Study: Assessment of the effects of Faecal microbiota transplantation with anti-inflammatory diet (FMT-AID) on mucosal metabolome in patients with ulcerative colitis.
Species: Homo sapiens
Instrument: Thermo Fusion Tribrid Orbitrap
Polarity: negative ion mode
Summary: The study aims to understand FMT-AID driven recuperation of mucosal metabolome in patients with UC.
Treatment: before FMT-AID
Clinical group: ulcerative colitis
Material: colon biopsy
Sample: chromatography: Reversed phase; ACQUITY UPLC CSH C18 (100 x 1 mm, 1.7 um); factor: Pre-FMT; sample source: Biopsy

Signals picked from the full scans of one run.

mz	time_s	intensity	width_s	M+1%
73.0293	278	6.7e3	14	-
132.9424	278	6.7e3	14	-
110.9756	278	6.6e3	11	-
91.0131	280	4.1e4	27	-
293.1144	280	2.3e4	16	-
447.1923	280	1.7e4	12	-
595.1422	280	1.7e4	9	-
548.2577	280	1.5e4	20	-
590.1256	280	7.6e3	30	-
585.1454	281	9.7e4	11	23
433.0179	281	7.5e4	16	15
299.0635	281	5.4e4	11	-
281.1301	281	4.7e4	12	-
345.1781	281	4.3e4	32	22
238.9129	281	3.9e4	23	-
429.9774	281	3.8e4	16	-
379.0551	281	3.8e4	12	-
402.9852	281	3.1e4	16	-
194.9058	281	3.0e4	20	-
616.0750	281	2.6e4	9	-
328.1516	281	2.5e4	11	-
330.1672	281	2.2e4	12	-
388.1728	281	2.0e4	16	-
501.0055	281	1.9e4	20	-
366.0557	281	1.9e4	12	-
281.0242	281	1.7e4	20	-
601.1100	281	1.5e4	7	-
629.1096	281	1.5e4	12	-
281.0924	281	1.5e4	12	-
319.0341	281	1.3e4	11	-
366.0157	281	1.2e4	12	-
281.0955	281	1.1e4	9	-
384.9987	281	9.5e3	12	-
352.0000	281	9.0e3	9	-
225.0881	283	9.4e4	11	-
282.0756	283	6.1e4	12	-
319.0030	283	4.7e4	11	-
607.1274	283	4.3e4	11	-
307.5338	283	3.5e4	11	23
447.9825	283	3.5e4	18	-
439.0349	283	2.8e4	18	-
401.0274	283	2.6e4	14	-
263.0675	283	2.2e4	12	-
312.0956	283	2.1e4	11	-
70.2693	283	1.8e4	12	-
329.1831	283	1.7e4	18	-
623.0921	283	1.4e4	9	-
154.9749	283	1.4e4	14	-
237.0882	283	1.2e4	11	-
361.0188	283	1.1e4	12	-
426.0005	283	1.1e4	9	-
515.9699	283	1.0e4	9	-
70.2699	283	9.7e3	11	-
301.0444	283	6.7e3	11	-
309.1092	285	1.1e5	9	15
281.0855	285	4.6e4	11	-
161.0818	285	2.0e4	9	-
360.1778	285	1.4e4	20	-
318.1673	285	1.4e4	18	-
377.9997	285	1.3e4	16	-
151.0036	285	1.3e4	53	-
281.1213	285	9.7e3	11	-
181.0506	285	7.8e3	20	-
267.0737	287	7.2e4	11	-
449.5882	287	2.1e4	20	-
279.1354	287	1.3e4	16	-
249.0631	287	1.3e4	7	-
403.1836	287	9.1e3	18	-
432.2101	287	8.5e3	9	-
221.0932	288	8.5e4	11	11
374.1571	288	2.6e4	7	-
272.1619	288	1.8e4	21	-
231.1351	288	1.3e4	20	-
289.0807	288	1.2e4	7	-
572.1152	290	4.0e4	23	27
173.5380	290	3.8e4	14	-
300.1819	290	2.8e4	7	-
156.0665	290	2.2e4	300	-
368.1692	290	2.0e4	7	-
343.1624	290	1.9e4	7	-
380.1465	290	1.6e4	16	-
334.1411	290	1.3e4	11	-
259.1301	292	1.0e5	11	10
153.0192	292	8.2e4	18	-
207.0510	292	6.2e4	187	-
454.2309	292	3.5e4	12	-
188.0353	292	2.1e4	7	-
310.1774	292	2.1e4	11	-
423.0018	292	1.5e4	55	-
281.1120	292	1.3e4	16	-
109.0293	292	1.0e4	75	-
237.9304	292	8.0e3	32	-
90.9940	294	4.5e4	37	-
227.1038	294	3.3e4	9	-
387.0256	294	3.3e4	5	-
404.0154	294	3.1e4	7	-
359.1574	294	2.7e4	11	-
464.2502	294	2.7e4	9	-
601.1419	294	2.4e4	9	-
302.1359	294	2.3e4	11	-
